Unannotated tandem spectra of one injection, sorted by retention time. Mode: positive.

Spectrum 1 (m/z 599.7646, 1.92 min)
mz_array = [136.076, 137.078, 173.056, 175.071, 185.055, 200.106, 203.065, 234.145, 235.143, 265.114, 272.119, 302.098, 344.197, 345.171, 346.172, 348.118, 349.120, 362.199, 366.128, 367.134, 373.135, 433.240]
intensity_array = [100, 8, 7, 10, 4, 3, 7, 6, 11, 4, 4, 12, 5, 3, 5, 15, 4, 4, 8, 4, 10, 10]

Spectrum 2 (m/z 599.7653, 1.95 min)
mz_array = [136.075, 137.078, 173.054, 175.072, 201.087, 203.066, 223.105, 234.144, 235.142, 245.075, 302.097, 316.105, 329.143, 344.195, 345.176, 348.120, 362.201, 363.207, 366.131, 373.136, 390.166, 433.243]
intensity_array = [100, 8, 5, 13, 6, 6, 7, 12, 8, 4, 7, 4, 4, 5, 4, 17, 6, 4, 8, 6, 4, 10]

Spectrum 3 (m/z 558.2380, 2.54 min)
mz_array = [70.067, 102.056, 104.053, 110.072, 136.076, 187.107, 188.112, 189.088, 217.079, 227.100, 229.154, 253.093, 267.108, 316.150, 336.133, 354.144, 382.136, 383.135, 465.170, 481.196, 483.180, 554.251]
intensity_array = [10, 8, 11, 33, 7, 100, 12, 26, 31, 6, 8, 26, 14, 9, 9, 12, 13, 6, 6, 7, 7, 9]

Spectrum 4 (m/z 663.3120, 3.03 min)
mz_array = [136.076, 145.060, 155.081, 175.119, 185.091, 202.083, 205.100, 242.114, 257.123, 268.163, 285.120, 303.128, 342.144, 361.182, 368.156, 386.168, 459.219, 517.207, 531.289, 628.342, 629.345, 630.344]
intensity_array = [7, 17, 12, 24, 7, 17, 7, 10, 7, 7, 13, 10, 7, 11, 13, 22, 7, 9, 9, 100, 33, 8]

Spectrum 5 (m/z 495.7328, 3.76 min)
mz_array = [84.082, 86.098, 103.054, 120.081, 121.084, 129.102, 130.104, 136.074, 166.085, 186.124, 207.110, 265.116, 273.154, 277.116, 418.210, 436.221]
intensity_array = [10, 4, 3, 100, 9, 36, 3, 20, 6, 15, 3, 4, 7, 4, 3, 11]

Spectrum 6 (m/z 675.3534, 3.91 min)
mz_array = [86.096, 120.081, 127.088, 150.059, 155.081, 169.135, 177.101, 187.143, 197.127, 199.180, 205.097, 215.139, 274.154, 297.128, 302.149, 303.152, 312.155, 320.159, 354.149, 451.201, 452.203, 536.230]
intensity_array = [7, 20, 5, 7, 34, 6, 4, 6, 9, 8, 6, 7, 6, 22, 33, 5, 9, 6, 5, 100, 20, 5]

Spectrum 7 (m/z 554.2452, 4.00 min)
mz_array = [70.066, 86.099, 120.080, 159.093, 183.149, 187.143, 197.127, 201.123, 211.145, 215.138, 229.153, 245.184, 277.115, 300.168, 314.210, 324.225, 342.192, 518.225, 536.237, 537.246, 538.239, 554.245]
intensity_array = [7, 13, 19, 17, 20, 17, 10, 6, 32, 19, 21, 7, 6, 6, 6, 11, 6, 13, 36, 12, 6, 100]

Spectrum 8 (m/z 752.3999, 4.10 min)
mz_array = [86.097, 101.073, 129.104, 136.075, 159.092, 187.144, 188.148, 215.138, 217.116, 242.184, 312.154, 317.130, 330.166, 331.167, 345.213, 403.167, 413.207, 430.212, 431.215, 589.291, 628.401, 718.342]
intensity_array = [9, 6, 28, 7, 23, 100, 12, 25, 54, 6, 6, 8, 23, 6, 11, 8, 7, 8, 15, 6, 12, 6]

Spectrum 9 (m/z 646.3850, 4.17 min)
mz_array = [70.066, 86.098, 155.080, 199.180, 200.183, 215.139, 216.143, 227.176, 228.179, 268.165, 286.176, 301.115, 382.208, 400.181, 451.231, 480.207, 497.233, 498.241, 540.279, 551.250, 568.271, 639.347]
intensity_array = [5, 9, 9, 20, 4, 100, 15, 29, 5, 6, 12, 9, 14, 4, 6, 6, 16, 5, 4, 4, 10, 6]

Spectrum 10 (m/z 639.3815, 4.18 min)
mz_array = [86.097, 129.103, 183.149, 204.132, 211.142, 213.085, 229.157, 239.149, 240.136, 270.106, 308.199, 317.217, 324.229, 339.130, 369.249, 369.753, 370.247, 421.282, 468.169, 486.183, 534.361, 599.269]
intensity_array = [50, 21, 94, 28, 84, 19, 30, 30, 29, 23, 68, 21, 39, 23, 100, 62, 38, 74, 22, 39, 22, 24]

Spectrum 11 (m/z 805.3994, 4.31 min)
mz_array = [120.081, 121.083, 175.121, 187.107, 215.102, 216.105, 233.166, 261.159, 262.149, 288.135, 317.149, 362.172, 363.175, 419.225, 425.216, 475.258, 554.259, 689.347, 698.353, 698.850, 717.326, 718.324]
intensity_array = [100, 10, 13, 79, 88, 9, 29, 12, 10, 9, 17, 90, 15, 10, 20, 11, 16, 8, 8, 10, 26, 12]

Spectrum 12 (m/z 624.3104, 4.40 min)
mz_array = [477.989, 540.006, 558.017, 622.030]
intensity_array = [5, 11, 4, 100]

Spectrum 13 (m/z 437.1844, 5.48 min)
mz_array = [149.012, 195.065, 213.079, 231.092, 232.093, 243.090, 249.099, 345.137, 346.141, 363.148, 364.150, 381.120, 381.159, 382.162]
intensity_array = [5, 6, 23, 37, 9, 9, 12, 10, 8, 100, 25, 5, 26, 7]

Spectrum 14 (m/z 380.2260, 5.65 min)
mz_array = [139.111, 151.075, 152.078, 177.089, 182.157, 191.107, 192.107, 230.157, 242.159, 271.175, 289.188, 305.300, 331.220]
intensity_array = [8, 100, 10, 9, 7, 37, 5, 17, 7, 8, 5, 5, 6]

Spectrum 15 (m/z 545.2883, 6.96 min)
mz_array = [106.052, 120.966, 155.010, 173.023, 189.988, 195.004, 207.997, 228.978, 308.947, 326.954, 341.305, 342.310, 354.301, 443.252, 459.221, 461.264, 462.268, 477.229, 478.232, 495.241, 496.243, 534.247]
intensity_array = [5, 5, 6, 8, 6, 5, 18, 7, 10, 9, 100, 17, 8, 11, 7, 61, 12, 60, 15, 37, 9, 8]

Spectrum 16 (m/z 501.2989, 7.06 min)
mz_array = [120.965, 172.951, 190.965, 195.002, 210.969, 228.977, 246.990, 290.931, 308.943, 326.955, 341.306, 342.309, 364.971, 381.299, 421.198, 443.253, 461.265, 462.269, 477.229, 478.233, 495.238, 496.246]
intensity_array = [7, 5, 3, 14, 5, 8, 4, 6, 13, 5, 50, 10, 7, 3, 3, 10, 100, 12, 29, 8, 14, 3]

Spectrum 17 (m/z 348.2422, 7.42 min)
mz_array = [95.085, 112.027, 121.102, 131.002, 135.118, 149.012, 167.022, 223.049, 230.137, 293.180, 311.189, 311.260, 312.192, 329.200, 330.204]
intensity_array = [5, 7, 4, 19, 4, 23, 15, 20, 3, 18, 100, 4, 17, 74, 16]

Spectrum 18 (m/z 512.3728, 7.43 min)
mz_array = [112.028, 121.033, 121.102, 131.002, 149.012, 167.022, 193.118, 223.049, 230.135, 237.220, 239.139, 293.180, 311.189, 311.257, 312.192, 329.199, 330.202, 348.243, 348.744, 349.246, 367.218, 385.227]
intensity_array = [17, 6, 5, 11, 16, 12, 13, 21, 51, 6, 7, 12, 78, 10, 13, 58, 16, 100, 48, 11, 10, 10]

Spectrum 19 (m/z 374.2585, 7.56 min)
mz_array = [93.069, 95.086, 109.101, 112.028, 112.992, 121.035, 131.001, 133.100, 149.012, 150.021, 161.131, 167.024, 197.119, 206.125, 223.050, 243.142, 263.236, 319.197, 337.206, 338.208, 355.217]
intensity_array = [5, 5, 4, 7, 5, 5, 22, 5, 52, 4, 6, 14, 10, 6, 8, 4, 9, 18, 100, 22, 14]

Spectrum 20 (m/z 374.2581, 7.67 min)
mz_array = [81.071, 95.085, 105.071, 109.103, 121.102, 131.002, 149.012, 161.132, 167.023, 197.119, 263.238, 319.195, 320.201, 337.205, 338.209, 355.215]
intensity_array = [6, 8, 3, 4, 4, 19, 35, 3, 8, 8, 3, 18, 5, 100, 14, 12]

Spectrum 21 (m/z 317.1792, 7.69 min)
mz_array = [110.976, 128.988, 146.998, 165.009, 189.049, 245.106, 279.124, 297.138, 317.179]
intensity_array = [7, 13, 11, 7, 9, 8, 7, 12, 100]

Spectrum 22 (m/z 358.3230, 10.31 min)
mz_array = [161.096, 163.112, 203.146, 204.147, 219.174, 220.178, 273.221, 343.299, 344.306]
intensity_array = [6, 4, 5, 5, 100, 12, 14, 11, 4]

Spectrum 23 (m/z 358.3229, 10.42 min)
mz_array = [161.097, 189.128, 203.143, 204.146, 205.160, 217.158, 219.174, 220.179, 245.189, 259.207, 273.219, 274.223, 343.299, 344.302]
intensity_array = [5, 4, 20, 4, 7, 6, 100, 14, 5, 3, 18, 3, 18, 5]

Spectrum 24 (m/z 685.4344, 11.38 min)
mz_array = [551.327, 685.437]
intensity_array = [1, 100]

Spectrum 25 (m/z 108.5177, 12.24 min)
mz_array = [57.937, 72.939, 87.004, 88.005, 90.948, 92.949, 97.010, 99.947, 101.950, 106.015]
intensity_array = [76, 32, 29, 17, 68, 23, 76, 100, 20, 35]

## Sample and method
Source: Mus musculus
Instrument: impact
Study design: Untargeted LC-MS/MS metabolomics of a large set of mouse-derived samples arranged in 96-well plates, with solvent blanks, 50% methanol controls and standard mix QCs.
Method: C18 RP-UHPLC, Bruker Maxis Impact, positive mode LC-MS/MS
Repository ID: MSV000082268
